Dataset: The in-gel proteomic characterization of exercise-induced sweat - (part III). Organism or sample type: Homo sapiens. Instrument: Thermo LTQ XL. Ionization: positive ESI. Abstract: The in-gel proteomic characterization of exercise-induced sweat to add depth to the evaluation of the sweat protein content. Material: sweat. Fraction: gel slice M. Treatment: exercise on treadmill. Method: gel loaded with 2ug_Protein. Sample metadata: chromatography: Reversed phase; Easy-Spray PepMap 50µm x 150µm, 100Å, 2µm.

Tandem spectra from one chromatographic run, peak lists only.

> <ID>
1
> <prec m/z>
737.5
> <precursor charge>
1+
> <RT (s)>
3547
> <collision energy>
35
# m/z,Abund
221.4,0.299
239.0,0.468
277.3,0.508
278.4,0.248
298.9,0.568
310.2,0.379
322.2,0.252
323.6,0.640
331.5,0.498
389.3,0.214
429.5,0.465
447.2,0.252
487.8,1.000
518.4,0.291
519.9,0.264
544.8,0.312
545.5,0.486
562.8,0.310
563.8,0.219
580.4,0.208
623.8,0.319
625.7,0.359
639.4,0.208
661.6,0.401
679.5,0.232
680.8,0.352
692.3,0.496
737.4,0.270
//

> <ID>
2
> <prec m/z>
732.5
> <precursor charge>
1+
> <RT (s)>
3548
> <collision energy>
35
# m/z,Abund
290.9,0.067
348.3,0.068
349.0,0.048
406.4,0.033
407.3,0.101
428.1,0.195
578.5,0.104
585.5,0.112
657.2,0.068
714.5,0.070
715.2,1.000
715.9,0.083
//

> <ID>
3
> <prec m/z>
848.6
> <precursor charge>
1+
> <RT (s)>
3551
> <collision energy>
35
# m/z,Abund
290.9,0.092
349.0,0.040
406.9,0.062
464.9,0.050
522.7,0.039
581.3,0.035
697.0,0.032
829.7,0.036
830.8,0.092
831.4,1.000
//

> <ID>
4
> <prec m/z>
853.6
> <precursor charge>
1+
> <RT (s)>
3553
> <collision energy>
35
# m/z,Abund
273.3,0.173
329.1,0.132
331.3,0.166
445.4,0.212
447.5,0.224
503.2,0.181
505.6,0.194
545.4,0.226
546.9,0.139
561.5,0.158
563.3,0.442
603.6,0.306
604.6,0.162
619.6,0.177
620.4,0.140
621.6,0.184
661.5,0.731
662.7,0.256
677.8,0.176
719.7,0.699
720.8,0.312
752.7,0.145
777.6,0.663
778.8,0.400
795.7,1.000
796.8,0.213
835.7,0.471
853.8,0.592
//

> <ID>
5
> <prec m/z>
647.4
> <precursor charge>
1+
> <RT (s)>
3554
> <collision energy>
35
# m/z,Abund
191.0,0.102
217.2,0.326
233.4,0.286
254.8,0.378
259.2,0.334
277.3,0.256
296.9,0.443
455.3,0.513
559.7,1.000
632.2,0.243
//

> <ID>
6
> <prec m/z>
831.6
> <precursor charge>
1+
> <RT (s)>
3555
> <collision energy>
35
# m/z,Abund
579.5,0.795
814.2,1.000
//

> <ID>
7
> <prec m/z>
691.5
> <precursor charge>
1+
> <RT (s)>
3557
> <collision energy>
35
# m/z,Abund
193.4,0.092
265.2,0.113
383.1,0.232
387.5,0.236
431.1,0.179
435.5,0.351
452.6,0.148
603.4,0.225
632.8,0.135
633.6,0.134
645.6,1.000
647.1,0.368
655.3,0.166
673.2,0.086
675.1,0.138
//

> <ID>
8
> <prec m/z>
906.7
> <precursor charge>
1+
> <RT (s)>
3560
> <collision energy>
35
# m/z,Abund
291.3,0.097
347.1,0.045
349.0,0.095
406.6,0.113
407.3,0.143
447.3,0.031
461.6,0.074
464.9,0.137
483.5,0.041
522.1,0.058
522.9,0.045
581.1,0.074
638.2,0.039
639.1,0.032
657.6,0.067
696.8,0.045
754.7,0.070
870.3,0.123
888.8,0.454
889.5,1.000
//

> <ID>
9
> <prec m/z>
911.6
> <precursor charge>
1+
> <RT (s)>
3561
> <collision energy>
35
# m/z,Abund
331.2,0.189
447.4,0.606
503.5,0.314
505.4,0.351
506.8,0.223
561.5,0.458
563.4,0.320
603.6,0.361
661.7,0.541
662.8,0.198
678.4,0.158
679.8,0.182
680.7,0.282
719.7,0.651
720.7,0.172
735.4,0.250
737.7,0.435
738.8,0.394
777.7,0.643
778.6,0.234
795.7,0.291
810.8,0.419
811.8,0.181
835.7,0.557
836.8,0.560
853.7,0.820
893.8,0.189
911.9,1.000
//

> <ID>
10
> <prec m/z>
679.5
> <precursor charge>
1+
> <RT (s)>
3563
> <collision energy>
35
# m/z,Abund
273.3,0.132
313.3,0.089
332.5,0.069
371.2,0.193
387.2,0.118
389.5,0.262
429.3,0.191
441.5,0.055
445.7,0.173
446.4,0.146
447.6,0.323
487.3,0.468
488.4,0.122
503.4,0.241
505.5,0.281
506.4,0.158
545.0,0.137
545.7,1.000
546.5,0.368
561.4,0.167
563.6,0.134
603.7,0.562
604.7,0.147
621.6,0.669
622.8,0.232
633.5,0.059
635.6,0.053
661.5,0.276
//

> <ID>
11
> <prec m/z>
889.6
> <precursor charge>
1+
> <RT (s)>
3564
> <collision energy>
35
# m/z,Abund
271.3,0.667
429.3,0.604
507.6,0.430
639.4,0.436
699.4,1.000
844.9,0.543
//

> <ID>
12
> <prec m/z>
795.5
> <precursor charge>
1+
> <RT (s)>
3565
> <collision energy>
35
# m/z,Abund
273.2,0.137
331.4,0.209
387.3,0.178
389.4,0.191
447.5,0.331
487.5,0.229
505.6,0.155
545.5,0.635
563.7,0.270
603.6,0.373
619.6,0.227
621.5,0.175
622.5,0.150
661.6,0.820
662.5,0.323
677.8,0.194
679.7,0.297
680.7,0.147
690.7,0.176
719.7,0.731
720.5,0.316
737.7,0.207
738.7,0.233
747.8,0.201
748.7,1.000
749.8,0.477
777.8,0.163
795.8,0.495
//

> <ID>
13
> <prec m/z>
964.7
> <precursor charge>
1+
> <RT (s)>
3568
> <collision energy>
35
# m/z,Abund
291.1,0.117
349.3,0.078
406.8,0.054
638.8,0.117
696.8,0.075
725.8,0.061
928.7,0.066
945.7,0.040
947.3,1.000
//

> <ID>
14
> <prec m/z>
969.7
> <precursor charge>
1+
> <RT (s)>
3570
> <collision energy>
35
# m/z,Abund
371.7,0.105
389.3,0.224
447.3,0.308
505.5,0.174
563.3,0.170
603.6,0.193
619.4,0.204
661.7,0.258
677.5,0.156
679.5,0.155
719.8,0.432
720.5,0.102
736.2,0.184
737.8,0.146
777.7,0.290
778.6,0.172
795.7,0.238
835.7,0.312
837.0,0.156
837.7,0.114
853.6,0.225
868.5,0.202
869.7,0.311
893.8,0.434
894.8,0.314
909.8,0.109
911.9,0.286
969.9,1.000
//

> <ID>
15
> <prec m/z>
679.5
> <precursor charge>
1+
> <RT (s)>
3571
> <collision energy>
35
# m/z,Abund
255.2,0.060
273.2,0.130
329.2,0.079
331.4,0.171
387.3,0.135
389.4,0.176
390.4,0.149
429.3,0.281
444.6,0.066
445.5,0.098
446.4,0.135
447.3,0.092
448.0,0.082
487.6,0.529
488.6,0.117
503.5,0.131
505.5,0.182
545.6,1.000
546.6,0.119
561.5,0.123
563.5,0.258
603.6,0.764
604.9,0.112
620.4,0.082
621.6,0.542
622.4,0.136
661.5,0.325
662.6,0.113
//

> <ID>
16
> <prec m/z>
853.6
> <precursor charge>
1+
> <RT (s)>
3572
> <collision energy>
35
# m/z,Abund
371.0,0.035
447.6,0.050
545.7,0.060
603.5,0.079
619.8,0.039
661.6,0.038
678.7,0.045
719.7,0.043
748.7,0.195
795.8,0.060
806.0,0.137
806.7,1.000
807.8,0.379
808.9,0.035
853.9,0.081
//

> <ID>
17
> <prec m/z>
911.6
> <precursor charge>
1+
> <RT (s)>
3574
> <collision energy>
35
# m/z,Abund
314.2,0.148
389.3,0.235
445.4,0.226
447.3,0.124
487.7,0.403
561.7,0.578
563.5,0.933
603.5,0.402
661.7,0.372
663.2,0.188
677.7,0.322
679.5,0.262
720.0,0.437
720.8,0.243
736.7,0.148
739.0,0.133
762.9,0.228
777.7,1.000
778.7,0.156
795.6,0.123
820.7,0.141
836.1,0.455
852.7,0.125
854.8,0.690
864.9,0.191
868.0,0.326
894.9,0.173
911.7,0.786
//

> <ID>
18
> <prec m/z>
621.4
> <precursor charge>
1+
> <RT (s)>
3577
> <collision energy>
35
# m/z,Abund
213.0,0.110
329.3,0.460
331.3,0.522
366.4,0.206
371.4,0.496
372.4,0.134
387.5,0.286
388.1,0.204
389.4,0.328
428.5,0.163
429.4,0.348
430.6,0.148
431.7,0.108
445.5,0.639
446.4,0.131
447.4,0.213
448.4,0.183
487.1,0.757
487.8,0.305
488.5,0.273
501.8,0.111
503.5,0.334
545.5,0.967
546.6,0.337
563.6,1.000
564.6,0.361
603.3,0.666
621.8,0.119
//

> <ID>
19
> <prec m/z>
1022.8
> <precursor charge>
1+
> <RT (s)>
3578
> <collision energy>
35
# m/z,Abund
464.7,0.107
579.7,0.115
581.3,0.119
622.5,0.067
639.2,0.442
696.7,0.067
791.5,0.125
813.4,0.083
987.4,0.071
1005.6,1.000
//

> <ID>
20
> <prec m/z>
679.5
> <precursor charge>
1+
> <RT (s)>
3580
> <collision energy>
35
# m/z,Abund
329.5,0.105
331.1,0.203
332.2,0.131
371.2,0.218
389.4,0.303
390.7,0.119
429.4,0.265
445.4,0.351
447.3,0.399
486.9,0.224
487.5,0.624
488.5,0.193
503.4,0.239
504.5,0.113
505.4,0.190
544.7,0.287
545.6,0.801
546.7,0.334
561.6,0.176
562.8,0.137
563.6,0.454
564.7,0.167
603.5,1.000
621.5,0.956
622.6,0.166
632.7,0.209
661.7,0.350
679.5,0.586
//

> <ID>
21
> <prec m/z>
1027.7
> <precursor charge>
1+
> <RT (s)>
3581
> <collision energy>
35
# m/z,Abund
389.3,0.135
447.2,0.114
561.8,0.087
563.5,0.138
603.8,0.114
621.6,0.134
661.5,0.303
678.6,0.241
719.8,0.086
720.6,0.097
737.7,0.176
738.7,0.130
777.7,0.260
778.7,0.152
793.6,0.088
835.6,0.514
836.6,0.143
853.8,0.168
893.8,0.295
894.9,0.135
926.7,0.467
927.8,0.177
951.1,0.103
951.9,0.428
952.8,0.176
969.9,0.148
981.9,0.139
1027.6,1.000
//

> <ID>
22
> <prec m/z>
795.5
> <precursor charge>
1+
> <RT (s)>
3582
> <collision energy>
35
# m/z,Abund
271.0,0.213
273.1,0.122
331.1,0.191
389.4,0.190
448.5,0.208
487.6,0.318
488.5,0.162
504.9,0.143
545.6,0.466
546.6,0.361
561.7,0.167
563.2,0.187
603.6,0.809
604.7,0.149
615.9,0.221
619.5,0.556
620.4,0.145
621.5,0.285
661.7,0.504
679.7,0.368
719.5,0.725
720.5,0.274
735.8,0.130
737.6,1.000
738.8,0.308
749.0,0.317
777.8,0.249
795.5,0.307
//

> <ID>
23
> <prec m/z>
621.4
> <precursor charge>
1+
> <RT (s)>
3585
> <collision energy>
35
# m/z,Abund
271.2,0.129
273.2,0.115
313.3,0.107
329.5,0.217
330.6,0.125
331.4,0.342
371.5,0.309
372.6,0.089
387.4,0.296
389.3,0.332
429.5,0.384
430.6,0.170
445.5,0.177
487.4,0.743
491.0,0.167
495.6,0.112
503.1,0.097
503.7,0.115
505.5,0.204
534.6,0.088
545.4,1.000
546.6,0.110
561.1,0.157
562.0,0.107
563.7,0.279
564.5,0.158
603.5,0.197
604.6,0.099
//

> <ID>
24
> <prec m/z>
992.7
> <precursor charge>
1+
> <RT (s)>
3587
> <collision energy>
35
# m/z,Abund
348.9,1.000
377.5,0.664
407.1,0.587
435.1,0.703
483.8,0.525
550.7,0.450
603.2,0.933
633.1,0.521
856.7,0.502
975.6,0.673
//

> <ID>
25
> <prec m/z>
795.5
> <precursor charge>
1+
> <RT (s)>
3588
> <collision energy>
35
# m/z,Abund
271.2,0.187
331.5,0.233
387.4,0.136
389.5,0.140
429.4,0.164
445.4,0.130
446.8,0.143
447.5,0.291
503.7,0.190
505.5,0.406
545.4,0.488
603.5,0.486
619.7,0.217
621.5,0.146
661.6,0.722
662.8,0.389
678.7,0.352
680.2,0.264
701.8,0.132
719.6,0.519
721.7,0.188
735.4,0.276
737.5,0.772
738.3,0.172
738.9,0.126
748.6,0.352
777.9,0.216
795.7,1.000
//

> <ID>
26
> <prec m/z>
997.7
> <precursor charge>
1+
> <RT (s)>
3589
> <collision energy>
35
# m/z,Abund
433.3,0.056
447.7,0.038
835.8,0.043
893.8,0.101
950.3,0.038
950.9,0.235
951.7,1.000
952.8,0.220
//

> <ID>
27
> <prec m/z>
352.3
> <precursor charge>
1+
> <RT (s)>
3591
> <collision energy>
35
# m/z,Abund
127.1,0.042
311.3,1.000
328.3,0.097
329.1,0.673
//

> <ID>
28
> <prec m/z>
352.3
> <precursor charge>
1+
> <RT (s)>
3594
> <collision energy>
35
# m/z,Abund
127.2,0.036
311.2,1.000
328.9,0.522
//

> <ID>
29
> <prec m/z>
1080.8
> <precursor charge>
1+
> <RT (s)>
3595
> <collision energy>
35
# m/z,Abund
523.1,1.000
723.4,0.129
793.2,0.248
871.2,0.735
//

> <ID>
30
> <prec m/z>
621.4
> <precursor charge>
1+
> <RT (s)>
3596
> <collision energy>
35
# m/z,Abund
273.2,0.186
330.9,0.292
332.3,0.091
371.5,0.124
387.4,0.119
396.8,0.138
428.7,0.102
429.6,0.446
447.5,0.344
487.4,0.256
488.6,0.095
501.4,0.093
503.4,0.098
505.5,0.259
527.3,0.100
529.4,0.146
545.5,1.000
546.4,0.263
561.7,0.091
563.5,0.630
564.7,0.161
601.2,0.248
602.1,0.231
602.8,0.355
603.7,0.138
605.0,0.117
612.2,0.155
621.4,0.142
//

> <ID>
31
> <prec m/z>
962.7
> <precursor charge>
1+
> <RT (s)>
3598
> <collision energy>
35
# m/z,Abund
468.5,0.492
488.3,0.423
697.6,1.000
780.2,0.260
831.8,0.532
909.6,0.545
921.9,0.297
//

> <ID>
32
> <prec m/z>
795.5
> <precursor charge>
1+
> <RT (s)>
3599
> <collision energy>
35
# m/z,Abund
387.3,0.183
389.5,0.091
445.7,0.074
447.5,0.122
487.4,0.249
503.5,0.208
504.3,0.075
505.6,0.165
523.6,0.087
545.5,0.372
549.4,0.072
563.8,0.428
603.5,0.499
604.5,0.206
619.9,0.196
621.3,0.158
661.4,0.280
669.8,0.079
677.7,0.163
678.6,0.129
681.5,0.095
719.3,0.238
737.7,1.000
752.6,0.099
759.6,0.107
767.0,0.162
777.4,0.259
795.8,0.171
//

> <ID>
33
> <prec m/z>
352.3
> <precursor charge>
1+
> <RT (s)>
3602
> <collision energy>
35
# m/z,Abund
127.0,0.048
311.2,1.000
327.6,0.032
328.4,0.076
329.0,0.506
//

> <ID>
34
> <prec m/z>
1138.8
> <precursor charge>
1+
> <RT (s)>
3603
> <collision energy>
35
# m/z,Abund
406.1,0.735
514.3,0.468
581.3,1.000
660.8,0.363
825.7,0.407
830.0,0.580
859.2,0.517
867.3,0.611
1094.1,0.470
1118.1,0.935
1120.2,0.671
1121.1,0.600
//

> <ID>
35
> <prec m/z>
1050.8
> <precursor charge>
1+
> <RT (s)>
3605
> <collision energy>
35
# m/z,Abund
465.6,0.239
661.4,0.451
737.7,0.379
880.1,0.273
914.3,1.000
934.8,0.484
961.7,0.298
964.3,0.394
987.8,0.355
1010.1,0.338
1013.8,0.408
1032.5,0.397
//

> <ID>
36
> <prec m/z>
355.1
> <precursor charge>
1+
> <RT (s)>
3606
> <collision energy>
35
# m/z,Abund
267.0,1.000
285.0,0.131
313.3,0.099
330.4,0.034
331.2,0.044
336.7,0.044
337.4,0.071
//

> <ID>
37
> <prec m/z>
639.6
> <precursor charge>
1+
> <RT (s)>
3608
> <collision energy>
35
# m/z,Abund
216.4,0.078
245.1,0.079
311.0,0.119
329.0,0.142
348.4,0.152
371.2,0.327
387.1,0.284
433.3,0.182
435.5,0.120
466.6,0.198
475.1,0.089
503.3,0.102
513.3,0.204
523.5,0.123
525.2,0.113
551.1,0.098
553.2,0.116
554.9,0.104
559.6,0.192
567.3,0.160
578.3,0.131
591.7,0.078
600.0,0.207
619.0,0.071
621.3,1.000
622.4,0.633
623.3,0.109
640.0,0.101
//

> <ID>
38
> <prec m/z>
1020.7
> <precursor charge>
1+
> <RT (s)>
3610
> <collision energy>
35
# m/z,Abund
394.6,0.388
415.3,0.116
453.0,0.168
634.5,0.664
694.4,0.317
718.9,0.654
750.3,0.369
755.7,0.245
781.9,0.163
849.3,0.118
884.3,0.526
892.1,0.364
915.0,0.283
931.5,0.270
932.8,0.124
960.4,0.102
974.7,0.181
999.3,0.244
1001.5,0.300
1002.3,0.597
1003.2,1.000
//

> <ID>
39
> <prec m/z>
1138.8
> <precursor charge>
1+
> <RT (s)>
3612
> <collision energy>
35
# m/z,Abund
565.3,0.164
617.5,0.687
725.5,0.532
739.0,0.228
786.1,1.000
929.9,0.341
1009.8,0.151
1034.4,0.197
1037.7,0.165
1043.7,0.125
1064.6,0.152
1074.0,0.163
1075.5,0.104
1077.7,0.178
1081.2,0.152
1089.0,0.368
1096.5,0.132
1102.8,0.093
1120.3,0.331
//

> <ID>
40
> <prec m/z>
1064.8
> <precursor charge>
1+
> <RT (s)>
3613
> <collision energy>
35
# m/z,Abund
346.7,0.351
534.5,0.183
559.8,0.625
620.2,0.209
640.6,0.185
694.5,0.123
697.3,0.159
709.3,0.604
720.5,0.307
753.5,0.584
756.3,0.331
814.6,0.288
838.8,0.616
912.7,0.133
913.5,0.697
974.9,0.265
1002.7,0.358
1004.5,0.235
1019.6,0.493
1021.5,0.176
1023.8,0.505
1027.3,0.158
1036.4,0.246
1047.0,1.000
1047.9,0.202
//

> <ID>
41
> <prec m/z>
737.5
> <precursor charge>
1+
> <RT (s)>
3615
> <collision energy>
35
# m/z,Abund
273.4,0.161
313.5,0.193
387.5,0.562
447.4,0.292
476.5,0.243
504.5,0.306
505.3,0.339
545.4,0.625
561.6,0.237
562.9,0.248
563.7,0.235
603.5,0.702
604.6,0.232
612.6,0.160
617.7,0.162
619.7,0.367
621.5,0.213
639.9,0.164
655.6,0.160
661.6,0.653
662.6,0.155
679.3,0.801
691.3,0.194
701.2,0.177
709.4,0.158
719.2,1.000
720.2,0.445
737.7,0.222
//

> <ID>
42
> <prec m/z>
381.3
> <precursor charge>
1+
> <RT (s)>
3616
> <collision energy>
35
# m/z,Abund
127.3,0.040
129.3,0.065
141.2,0.046
183.8,0.050
194.0,0.048
211.1,0.036
213.7,0.049
219.0,0.086
235.1,0.056
242.4,0.073
248.9,0.036
262.4,0.041
269.1,0.048
291.2,0.039
295.3,0.051
309.4,0.132
311.5,0.037
313.1,0.084
335.1,0.080
336.3,0.036
339.2,0.086
345.2,0.160
352.4,0.148
353.3,0.040
361.7,0.049
363.2,1.000
364.1,0.064
365.1,0.081
//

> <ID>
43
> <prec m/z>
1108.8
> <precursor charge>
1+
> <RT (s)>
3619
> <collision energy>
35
# m/z,Abund
349.0,0.729
406.6,0.158
587.3,0.998
650.0,0.581
795.1,0.188
837.5,0.642
863.6,0.313
886.7,0.800
915.8,0.599
941.1,0.303
973.2,0.799
1011.0,0.280
1028.7,0.390
1050.9,0.515
1053.9,0.169
1072.8,0.783
1076.0,0.557
1081.5,0.423
1089.9,0.609
1091.1,0.355
1091.7,1.000
//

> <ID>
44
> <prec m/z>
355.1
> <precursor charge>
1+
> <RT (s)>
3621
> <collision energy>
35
# m/z,Abund
267.1,1.000
284.9,0.171
313.4,0.049
336.5,0.037
337.3,0.047
//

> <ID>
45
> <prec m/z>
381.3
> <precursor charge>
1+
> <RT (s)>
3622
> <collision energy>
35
# m/z,Abund
163.1,0.035
198.7,0.035
213.0,0.040
219.4,0.068
225.0,0.033
234.3,0.038
249.2,0.039
256.2,0.094
266.2,0.035
290.5,0.042
305.1,0.048
315.5,0.054
319.5,0.035
321.4,0.052
323.7,0.057
335.3,0.112
337.1,0.038
338.8,0.140
343.2,0.033
345.3,0.075
362.6,0.210
363.3,1.000
364.2,0.072
365.3,0.045
//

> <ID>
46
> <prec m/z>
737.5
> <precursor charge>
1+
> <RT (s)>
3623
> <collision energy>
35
# m/z,Abund
312.5,0.186
388.9,0.108
436.3,0.144
447.1,0.098
487.5,0.292
545.5,0.344
561.5,0.215
603.4,0.111
604.5,0.106
622.8,0.157
624.1,0.104
648.5,0.187
661.6,0.171
662.7,0.302
666.4,0.191
668.6,0.112
678.5,0.104
679.6,0.670
684.4,0.134
696.4,0.173
698.7,0.193
709.1,0.127
716.1,0.103
717.2,0.324
718.9,1.000
719.6,0.212
720.5,0.256
737.7,0.108
//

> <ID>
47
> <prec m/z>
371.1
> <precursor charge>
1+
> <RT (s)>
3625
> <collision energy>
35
# m/z,Abund
353.3,0.031
355.2,1.000
//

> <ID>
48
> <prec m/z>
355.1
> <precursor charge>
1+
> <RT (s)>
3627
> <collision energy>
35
# m/z,Abund
267.0,1.000
284.9,0.186
339.1,0.038
//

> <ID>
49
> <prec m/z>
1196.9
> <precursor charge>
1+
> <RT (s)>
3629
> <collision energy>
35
# m/z,Abund
400.8,0.419
624.0,0.630
723.1,0.243
739.4,0.233
932.8,0.590
936.6,0.258
1088.9,0.740
1093.0,0.604
1111.5,0.663
1120.3,0.144
1122.6,1.000
1125.7,0.546
1132.5,0.193
1134.8,0.634
1137.3,0.785
1139.5,0.269
1143.1,0.279
1144.7,0.813
1160.6,0.261
1162.0,0.544
1168.2,0.576
1169.0,0.162
1179.6,0.456
//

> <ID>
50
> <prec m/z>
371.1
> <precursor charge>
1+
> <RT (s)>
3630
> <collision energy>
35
# m/z,Abund
355.1,1.000
//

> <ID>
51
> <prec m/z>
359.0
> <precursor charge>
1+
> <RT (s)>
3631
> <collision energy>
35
# m/z,Abund
191.4,0.037
229.0,0.063
268.1,0.146
269.1,0.269
270.1,0.507
271.0,0.167
287.0,0.086
288.0,0.057
289.2,0.052
296.4,0.035
299.2,0.052
299.9,0.033
301.0,0.051
313.0,0.060
314.4,0.037
317.0,0.047
318.2,0.081
327.2,0.073
329.3,0.100
331.2,0.078
339.3,0.044
340.5,0.141
341.1,1.000
342.2,0.038
349.3,0.036
//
